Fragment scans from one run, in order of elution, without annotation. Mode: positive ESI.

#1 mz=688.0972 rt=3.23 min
strong (>30%): 229.053 249.051 326.064 440.056
medium (5-30%): 86.060 116.019 120.028 193.086 195.988 205.992 215.040 221.070 230.013 230.053 244.020 245.010 250.992 262.988 284.003 319.022 327.061 336.043 342.024 344.029 364.030 446.989 583.071 686.053

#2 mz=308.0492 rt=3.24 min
strong (>30%): 136.014 164.981 182.000
medium (5-30%): 122.987 127.055 137.016 183.001 192.057
weak (<5%): 91.013 119.003 165.987 182.028 262.067 263.001 306.080 308.046

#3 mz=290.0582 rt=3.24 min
strong (>30%): 248.030 290.058
medium (5-30%): 148.023 167.979 176.002 203.987 204.993 247.022 249.033
weak (<5%): 86.057 110.024 116.018 122.028 122.044 132.011 136.004 137.011 141.037 147.985 164.010 165.015 177.011 186.022 205.996 220.987 242.057 262.053 288.046

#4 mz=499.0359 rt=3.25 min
strong (>30%): 180.022 229.053 244.028 315.032 343.014 370.996
medium (5-30%): 86.057 143.982 144.016 173.986 181.050 182.036 183.991 200.979 209.038 216.049 217.035 230.054 243.991 245.029 344.007 344.051 383.057 384.056 468.003 468.028 496.035 497.023

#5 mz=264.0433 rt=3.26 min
strong (>30%): 120.027 166.013
medium (5-30%): 99.036 121.030 167.017
weak (<5%): 218.056 264.046

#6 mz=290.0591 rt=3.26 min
strong (>30%): 143.981 248.031 290.056
medium (5-30%): 110.020 116.018 148.021 176.002 192.007 204.991 223.055 242.052 247.031 249.029 251.042 288.040
weak (<5%): 84.046 86.056 130.014 141.044 160.038 161.993 192.064 203.985 221.051 242.081 246.011 254.919 272.028

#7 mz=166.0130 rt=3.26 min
strong (>30%): 120.028
medium (5-30%): 82.027 84.921 96.034 103.005 111.067 121.029 123.033 135.030 138.064 139.069 149.040 161.938 166.010
weak (<5%): 93.027 105.033 130.992 150.045

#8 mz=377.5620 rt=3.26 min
strong (>30%): 174.051 188.061 244.020 287.083 315.068
medium (5-30%): 84.006 129.012 129.996 131.019 141.997 145.009 146.032 147.012 169.060 175.055 183.062 189.062 197.046 227.006 229.050 242.066 246.019 247.003 261.045 285.022 301.007 375.035 376.040

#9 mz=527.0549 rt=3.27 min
strong (>30%): 199.983 271.025 299.007
medium (5-30%): 171.999 200.986 229.055 300.011
weak (<5%): 230.056 272.029

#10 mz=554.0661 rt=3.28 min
strong (>30%): 86.058 154.052 245.005
medium (5-30%): 101.027 116.017 120.026 130.005 144.018 182.039 183.065 195.005 198.025 215.048 223.992 229.050 230.014 231.000 244.021 246.011 263.021 281.062 314.044 340.023 342.032 355.006 399.039 427.090 552.078

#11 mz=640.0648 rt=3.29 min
strong (>30%): 191.993 211.052 219.976 287.025 315.007 326.065 412.018
medium (5-30%): 116.019 136.014 173.987 183.068 192.995 201.972 212.055 215.047 229.052 230.014 245.003 263.020 288.026 316.006 327.066 344.029 360.035 361.037 413.021 525.053 526.057

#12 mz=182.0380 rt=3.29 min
strong (>30%): 80.012 136.051 153.066 182.039
medium (5-30%): 84.057 90.905 93.995 94.026 98.055 112.983 113.913 123.037 125.056 125.998 133.017 137.034 137.050 149.004 150.988 154.979 155.049 155.083 159.979 163.021 163.996 165.021 166.041 167.994

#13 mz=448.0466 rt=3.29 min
strong (>30%): 120.028 169.002 420.009
medium (5-30%): 86.057 107.001 115.003 130.002 130.991 144.020 146.031 154.998 156.013 156.030 170.025 187.996 205.010 206.027 214.988 216.007 217.002 221.032 227.014 229.002 298.995 310.010 402.008 421.011 446.034

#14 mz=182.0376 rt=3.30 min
strong (>30%): 136.052 182.039
medium (5-30%): 80.012 94.022 126.001 137.053 138.004 140.011 153.072 154.052 154.978 155.049 163.011 163.998
weak (<5%): 86.061 95.028 98.940 110.025 123.040 125.078 133.017 135.031 141.901 153.039 156.044 158.901 159.900 165.958

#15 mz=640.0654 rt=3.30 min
strong (>30%): 183.069 191.992 211.052 219.975 287.026 315.008 326.065 412.017
medium (5-30%): 116.020 154.055 173.990 192.992 201.972 212.053 220.974 229.056 263.024 288.028 316.011 327.067 360.036 413.020 497.065 525.052
weak (<5%): 86.058 146.990 184.073 526.055

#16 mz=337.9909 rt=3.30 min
strong (>30%): 274.003 319.990
medium (5-30%): 115.004 116.023 119.016 120.026 127.993 130.008 131.014 143.980 144.017 145.997 170.989 180.024 199.000 221.024 222.023 244.008 246.018 258.984 259.995 268.016 275.005 292.001 304.971 320.994 337.989
weak (<5%): 118.015

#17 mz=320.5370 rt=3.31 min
strong (>30%): 116.020 191.994 219.973 287.024 315.008
medium (5-30%): 86.056 119.010 146.006 173.989 192.992 193.994 218.985 220.975 222.041 230.987 253.235 274.004 288.026 319.019
weak (<5%): 92.006 106.994 117.026 137.014 142.977 181.938 215.968 217.992 289.022

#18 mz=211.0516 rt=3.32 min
strong (>30%): 211.052
medium (5-30%): 86.058 154.008 183.068
weak (<5%): 81.032 87.060 98.017 109.014 109.029 114.042 115.045 128.038 133.026 138.065 139.090 153.004 153.058 155.087 166.988 167.996 169.003 188.960 191.978 192.014 192.995 194.033 196.050 200.988

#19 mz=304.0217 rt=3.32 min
strong (>30%): 229.982 286.017
medium (5-30%): 118.011 138.068 143.983 153.034 170.994 186.020 188.062 230.986 258.038 287.023 304.021
weak (<5%): 105.023 117.017 119.018 128.007 132.026 154.990 190.994 209.074 230.052 234.043 257.998

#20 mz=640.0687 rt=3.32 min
strong (>30%): 183.069 191.993 211.052 219.976 287.025 315.009 326.066 412.019
medium (5-30%): 86.057 116.018 144.015 146.010 154.055 192.998 201.974 212.056 220.979 229.056 230.012 263.022 288.029 316.009 327.066 360.035 361.038 413.021 525.053 526.056

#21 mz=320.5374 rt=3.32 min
strong (>30%): 116.019 191.992 219.974 287.026 315.011
medium (5-30%): 86.056 110.021 119.006 130.009 143.992 146.008 146.991 166.019 173.993 192.992 201.972 207.013 216.991 219.003 230.990 234.997 262.997 273.881 308.989 314.034 316.971 318.012 319.010

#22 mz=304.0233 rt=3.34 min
strong (>30%): 229.982 230.985 286.018
medium (5-30%): 119.994 129.009 143.003 156.012 169.014 170.994 174.023 181.096 182.967 183.995 184.033 186.017 187.985 188.071 190.042 193.052 209.081 211.985 222.060 226.983 239.005 240.022 258.019 288.014 302.015

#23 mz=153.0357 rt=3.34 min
strong (>30%): 135.033 153.035
medium (5-30%): 109.028 110.012 110.031 123.036 124.044 134.008
weak (<5%): 106.016 111.017 125.999 136.024

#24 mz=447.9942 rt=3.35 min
strong (>30%): 130.009 168.008 187.989 216.008 420.010 447.991
medium (5-30%): 112.012 116.019 118.013 120.027 130.992 144.017 145.996 146.030 156.016 169.000 169.986 170.016 206.029 214.986 217.007 229.059 235.041 298.989 374.020 376.037 402.012 404.014

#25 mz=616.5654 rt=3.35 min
strong (>30%): 180.023 251.065 279.048 344.033
medium (5-30%): 84.007 86.056 101.025 116.020 120.028 152.042 182.041 182.073 183.035 199.022 217.038 223.085 227.005 229.016 229.056 244.018 245.015 252.069 280.056 307.029 345.036 404.042 445.046 455.061

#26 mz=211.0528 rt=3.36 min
strong (>30%): 211.054
medium (5-30%): 86.057
weak (<5%): 87.062 98.016 114.042 120.923 138.068 139.072 142.013 154.008 155.086 166.052 167.076 167.994 169.004 177.969 183.069 184.066 192.991 194.026

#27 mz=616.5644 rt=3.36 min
strong (>30%): 180.023 223.087 229.053 251.065 279.051 307.033 344.034
medium (5-30%): 86.056 101.027 102.010 120.026 120.975 181.025 182.040 192.014 199.019 209.001 215.045 221.028 227.006 230.019 245.011 280.057 319.006 337.060 404.049 445.051 614.525

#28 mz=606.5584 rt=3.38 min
strong (>30%): 136.017 230.014
medium (5-30%): 86.058 120.028 154.056 155.013 182.039 183.070 195.027 217.039 223.046 227.006 231.015 240.067 245.025 281.064 337.078 342.027 344.034 365.060 366.063 399.031 455.070 456.073 472.045 583.068 584.078 594.061

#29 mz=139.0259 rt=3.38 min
strong (>30%): 139.027
medium (5-30%): 109.028 121.022 122.029
weak (<5%): 96.025 110.027 111.005 123.012

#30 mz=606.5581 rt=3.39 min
strong (>30%): 136.017 230.015 344.033
medium (5-30%): 86.059 116.020 120.029 154.056 155.015 182.040 183.073 199.021 212.997 217.035 227.006 231.019 245.023 253.082 281.064 337.078 342.032 345.037 365.060 366.069 455.072 472.041 583.074 584.077 594.074

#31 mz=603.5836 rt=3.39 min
strong (>30%): 136.017 230.014 344.034 583.074
medium (5-30%): 84.007 86.057 120.027 154.056 155.014 182.038 183.071 195.027 199.021 212.996 217.041 227.003 231.018 245.019 253.085 281.066 337.077 342.036 345.032 365.060 455.072 472.036 584.068 594.067

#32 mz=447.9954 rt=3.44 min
strong (>30%): 145.999 187.990 447.997
medium (5-30%): 115.004 116.019 118.014 129.015 130.011 143.007 144.021 156.013 162.019 168.010 169.002 170.009 183.012 188.996 211.046 254.999 273.020 307.009 316.982 319.002 374.027 376.988 420.013
weak (<5%): 129.047 183.993

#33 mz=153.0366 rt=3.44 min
strong (>30%): 153.035
medium (5-30%): 109.030 110.013 121.027 122.032 123.040 127.018 135.033
weak (<5%): 108.044 109.998 110.034 123.021

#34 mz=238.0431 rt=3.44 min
strong (>30%): 178.045 238.041
medium (5-30%): 100.912 112.065 119.034 130.011 130.933 135.047 136.048 137.037 148.015 151.069 176.003 179.045 185.026 186.854 191.035 195.027 196.050 207.039 220.024 234.995

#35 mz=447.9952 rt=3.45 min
strong (>30%): 187.990 447.999
medium (5-30%): 80.013 86.057 116.022 118.013 130.946 144.017 145.997 156.015 162.014 168.993 170.021 188.996 193.027 209.994 211.054 211.981 212.973 229.055 255.007 263.996 307.012 316.976 319.010 320.008 374.029 420.019

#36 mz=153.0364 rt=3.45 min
strong (>30%): 135.034 153.037
medium (5-30%): 86.061 121.015 122.044 122.091 123.039 124.024 136.039
weak (<5%): 119.994 135.003 136.908

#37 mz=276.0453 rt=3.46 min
strong (>30%): 104.008 149.994 274.157
medium (5-30%): 102.009 116.021 127.057 128.057 132.972 150.998 151.988 186.014 228.059 276.048
weak (<5%): 79.022 88.038 93.028 96.004 106.040 172.003 174.016 176.018 200.059 229.045 256.158 258.045 267.000

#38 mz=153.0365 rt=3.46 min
strong (>30%): 153.037
medium (5-30%): 110.018 122.031 122.046 123.040 135.034
weak (<5%): 124.042 137.116 140.930

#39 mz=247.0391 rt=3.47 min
strong (>30%): 247.039
medium (5-30%): 117.013 121.015 133.017 145.015 159.025 180.012 199.006 201.021 201.050 202.066 232.976
weak (<5%): 95.043 120.030 131.004 144.008 161.968 171.018 174.044 177.025 202.155 206.005 216.995 217.967 218.035 218.995 219.062 245.027

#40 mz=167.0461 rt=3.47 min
strong (>30%): 120.030 167.049
medium (5-30%): 83.026 84.918 113.059 117.041 121.023 122.020 122.991 123.041 125.934 137.050 139.062 140.069 141.044 143.933 150.024 150.950 151.021 152.036 153.005
weak (<5%): 127.059

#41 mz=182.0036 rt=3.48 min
strong (>30%): 153.071 182.007
medium (5-30%): 95.045 98.055 104.986 111.043 118.893 122.008 124.002 125.044 126.961 127.071 134.045 136.017 136.059 137.048 137.073 138.015 139.006 139.972 141.897 145.018 146.990 152.938 155.054 163.954 163.999 165.029

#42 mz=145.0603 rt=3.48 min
strong (>30%): 89.021 145.060
medium (5-30%): 75.012 83.012 87.007 97.058 101.017 103.031 121.966
weak (<5%): 82.878 83.001 83.047 84.921 88.995 93.014 97.023 98.021 105.025 107.024 109.045 109.061 114.918 117.036 121.030 123.946 143.009

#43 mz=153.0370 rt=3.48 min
strong (>30%): 123.034 135.035 153.038
medium (5-30%): 83.026 97.950 110.009 110.928 115.951 119.009 122.034 123.007 127.060 133.018 133.955 136.016 138.952
weak (<5%): 142.129 143.111

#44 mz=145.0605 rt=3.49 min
strong (>30%): 89.021 103.031 145.060
medium (5-30%): 75.012 83.012 97.023 109.054 125.042
weak (<5%): 81.981 83.045 84.921 87.001 90.021 96.004 96.993 97.058 99.001 105.009 107.028 117.036 118.968 121.025 121.914 121.967 127.021 127.055 130.017 139.937

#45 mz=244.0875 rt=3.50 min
strong (>30%): 118.037
medium (5-30%): 80.003 85.028 98.018 99.013 99.994 119.041 120.031 127.058 128.051 129.017 137.996 148.019 154.008 154.085 163.954 181.009 188.994 199.088 204.980 205.036 214.926 218.001 224.036 233.032 236.006 238.000 240.992

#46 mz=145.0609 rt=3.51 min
strong (>30%): 89.021 103.032 145.060
medium (5-30%): 75.011 84.922 99.002 101.019 109.056 118.959 121.035 121.967 142.954
weak (<5%): 83.013 85.004 104.028 119.971 130.993 131.989

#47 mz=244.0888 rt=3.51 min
strong (>30%): 118.035 120.029 154.008
medium (5-30%): 86.055 95.028 99.028 109.058 127.059 127.998 128.060 129.061 132.032 140.082 140.969 152.991 181.023 184.991 193.036 198.094 203.040 211.963 216.922 217.042 228.011 241.949
weak (<5%): 88.038 232.908

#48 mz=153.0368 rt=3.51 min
strong (>30%): 153.039
medium (5-30%): 78.994 80.014 97.947 107.040 109.032 109.998 115.952 122.972 123.038 125.053 129.010 135.035 136.029 138.961 148.990
weak (<5%): 111.040

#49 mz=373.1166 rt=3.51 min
strong (>30%): 355.113
medium (5-30%): 86.059 109.054 123.062 144.029 148.958 156.031 158.037 159.048 165.061 173.060 175.078 177.990 185.015 185.965 194.991 211.060 214.076 227.082 229.028 241.032 245.049 273.069 306.879 337.113 348.079 356.124 371.041

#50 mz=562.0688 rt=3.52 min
strong (>30%): 118.036 120.029 199.023 217.043 227.008 295.041 326.036 344.036 486.072 539.059
medium (5-30%): 126.004 130.011 195.031 215.050 229.058 245.007 245.024 256.999 292.044 296.047 342.038 345.039 391.046 392.056 430.990 487.064 511.077 559.085

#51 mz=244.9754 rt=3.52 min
strong (>30%): 120.027 244.975
medium (5-30%): 85.010 85.064 116.996 118.014 121.030 127.988 128.063 129.016 129.970 131.897 147.918 153.008 154.020 155.003 155.911 174.086 176.961 177.975 179.985 183.012 193.002 197.033 210.872 216.997 217.044 227.072

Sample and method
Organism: Escherichia coli
MS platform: maXis 4G
Material: culture supernatant
Medium: tryptic soy broth
Extract: solid-phase extraction, methanol eluate
Dataset: AMG Bloom Attack
Keywords: bacteria, cultures, bloom
